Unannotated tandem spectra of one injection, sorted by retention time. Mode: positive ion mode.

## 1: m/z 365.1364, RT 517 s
mz,intensity
149.020,13
196.008,12
224.012,16
226.952,15
262.979,14
285.279,12
289.073,13
294.110,13
300.972,13
305.150,12
327.132,14
331.266,12
336.153,12
365.138,100

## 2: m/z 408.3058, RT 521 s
mz,intensity
151.146,16
183.973,17
197.030,16
226.859,18
257.071,18
273.122,19
273.991,16
315.128,16
318.770,28
323.224,17
349.201,18
350.985,21
380.351,19
408.310,100

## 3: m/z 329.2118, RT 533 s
mz,intensity
100.111,14
155.086,13
171.015,11
185.998,12
197.116,16
232.017,12
257.000,14
259.015,14
289.152,100
290.154,18
303.019,11
307.166,14
327.236,11
329.211,12

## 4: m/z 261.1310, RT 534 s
mz,intensity
131.000,13
145.103,14
153.129,12
160.988,17
178.925,11
179.959,11
182.957,14
184.078,12
196.039,13
203.142,12
222.189,10
259.280,11
259.307,21
261.132,100

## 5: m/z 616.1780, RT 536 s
mz,intensity
419.938,4
446.041,4
498.147,9
498.207,4
521.983,4
530.025,4
555.175,5
557.164,49
557.567,4
558.170,18
559.172,11
564.440,5
614.185,11
616.174,100

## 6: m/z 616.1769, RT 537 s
mz,intensity
97.095,5
127.053,5
278.892,5
281.125,5
445.206,5
498.154,10
517.876,5
557.165,55
558.167,19
559.160,5
570.955,6
574.141,5
614.179,9
616.178,100

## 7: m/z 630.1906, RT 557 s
mz,intensity
331.172,12
384.305,12
417.206,12
435.189,14
469.898,14
557.167,39
569.169,13
571.173,36
572.190,23
573.116,16
582.594,14
595.932,17
628.298,12
630.191,100

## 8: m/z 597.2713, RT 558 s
mz,intensity
195.995,16
284.112,18
297.119,62
298.146,16
343.878,17
403.164,20
450.204,25
465.216,22
509.232,22
526.184,19
567.223,18
581.244,20
582.238,23
597.267,100

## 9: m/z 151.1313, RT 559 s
mz,intensity
120.080,7
134.097,26
135.105,100
136.107,12
151.131,30

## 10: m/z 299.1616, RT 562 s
mz,intensity
140.914,9
157.969,9
199.105,9
210.924,9
247.238,10
253.079,15
255.230,9
257.158,7
257.244,19
261.227,8
282.279,9
282.955,13
297.142,8
299.161,100

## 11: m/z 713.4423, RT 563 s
mz,intensity
243.934,16
343.228,17
403.832,16
411.938,14
432.979,16
503.860,16
605.022,13
644.022,17
645.037,14
667.929,13
677.416,14
689.701,14
710.421,16
713.441,100

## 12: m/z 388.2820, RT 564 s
mz,intensity
125.102,12
167.028,9
234.043,11
257.074,12
267.208,14
269.072,10
276.090,9
280.983,9
299.076,11
305.025,11
317.088,13
346.125,9
370.767,10
388.283,100

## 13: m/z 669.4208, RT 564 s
mz,intensity
221.138,11
310.314,11
350.888,11
359.035,12
378.870,12
432.933,12
548.478,13
557.159,14
558.179,10
628.196,12
630.187,45
631.191,13
653.251,19
669.418,100

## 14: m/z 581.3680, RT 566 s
mz,intensity
121.108,7
250.011,9
341.931,7
347.159,7
362.892,9
435.508,8
452.698,8
484.032,8
489.952,8
496.875,8
516.871,8
538.069,7
543.299,7
581.365,100

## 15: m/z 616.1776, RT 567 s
mz,intensity
243.077,10
295.240,9
343.223,18
344.239,13
345.102,14
346.025,9
486.268,10
498.162,17
555.166,10
556.168,10
557.158,84
558.161,26
614.180,21
616.175,100

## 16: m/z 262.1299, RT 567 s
mz,intensity
100.989,10
116.052,32
133.911,9
172.115,100
173.955,12
175.030,11
203.039,10
203.143,23
211.002,9
213.024,13
221.866,9
231.142,11
242.166,9
262.127,59

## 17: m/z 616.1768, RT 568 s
mz,intensity
133.085,10
192.895,11
343.222,12
378.777,13
406.066,10
434.130,10
490.843,10
498.148,11
515.962,11
525.750,10
557.163,47
558.165,47
614.187,12
616.174,100

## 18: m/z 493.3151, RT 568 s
mz,intensity
122.067,11
142.058,10
199.979,10
215.930,10
292.957,10
294.239,10
304.903,9
372.835,9
413.361,10
421.481,14
443.016,10
450.229,9
473.018,9
493.312,100

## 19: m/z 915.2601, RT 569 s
mz,intensity
209.087,11
294.241,100
295.240,34
365.148,13
388.149,10
394.349,13
408.182,12
495.971,12
616.170,20
619.173,10
644.002,11
685.953,11
774.947,12
822.754,12

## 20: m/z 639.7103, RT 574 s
mz,intensity
166.093,22
188.104,20
287.161,19
364.213,19
365.131,54
495.262,22
546.155,22
566.300,22
581.667,21
594.237,21
636.737,20
637.369,25
637.703,25
639.708,100

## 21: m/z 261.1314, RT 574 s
mz,intensity
118.921,11
129.019,10
131.002,9
162.948,27
177.090,10
180.958,13
182.959,9
188.921,11
190.956,10
192.995,9
222.181,15
255.157,11
258.180,12
261.131,100

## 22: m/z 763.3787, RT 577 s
mz,intensity
184.070,16
221.053,9
321.147,16
322.136,6
365.131,10
421.233,100
422.231,21
423.240,5
424.227,7
427.106,6
434.243,7
513.917,6
675.926,6
699.410,6

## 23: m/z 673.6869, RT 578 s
mz,intensity
309.154,27
329.187,31
421.159,25
522.010,32
585.951,29
616.174,31
629.326,27
630.192,45
633.712,33
639.376,37
652.654,28
671.368,25
671.665,27
673.685,100

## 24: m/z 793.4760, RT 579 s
mz,intensity
133.086,43
280.990,23
347.207,26
402.118,21
451.188,24
501.972,21
580.678,25
639.849,21
673.697,26
676.733,25
749.450,23
784.015,23
790.722,21
793.468,100

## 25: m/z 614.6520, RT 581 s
mz,intensity
133.086,26
144.078,15
221.120,15
287.177,14
317.209,17
527.957,15
556.952,14
557.165,23
580.669,33
581.005,56
581.329,22
600.283,15
612.996,16
614.648,100

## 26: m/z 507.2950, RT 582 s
mz,intensity
104.107,16
105.116,17
212.128,19
244.071,18
246.874,24
255.145,16
314.104,20
367.284,26
416.995,17
476.657,20
477.948,17
501.758,22
505.279,19
507.291,100

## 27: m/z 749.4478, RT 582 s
mz,intensity
131.068,22
155.093,24
186.003,23
248.208,28
316.968,22
386.186,28
404.284,26
553.074,24
573.702,26
705.412,24
705.927,57
726.375,22
746.978,39
749.444,100

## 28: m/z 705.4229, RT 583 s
mz,intensity
184.073,38
185.089,12
217.166,12
308.301,12
357.164,14
365.135,88
366.142,29
394.994,16
475.428,13
562.545,12
563.534,14
644.005,14
679.241,12
705.423,100

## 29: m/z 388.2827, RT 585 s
mz,intensity
129.103,12
152.047,13
152.925,13
169.138,11
233.079,11
248.993,12
265.266,10
301.096,10
325.999,15
330.163,11
335.999,10
355.192,13
386.362,22
388.281,100

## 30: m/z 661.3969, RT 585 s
mz,intensity
144.079,13
304.004,15
311.208,12
362.915,100
364.909,36
365.142,15
380.922,18
524.213,14
612.618,12
617.181,15
643.953,13
659.001,27
659.449,14
661.395,84

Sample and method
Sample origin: Streptococcus gordonii
Mass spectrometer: maXis
Material: biofilm extract
Dataset: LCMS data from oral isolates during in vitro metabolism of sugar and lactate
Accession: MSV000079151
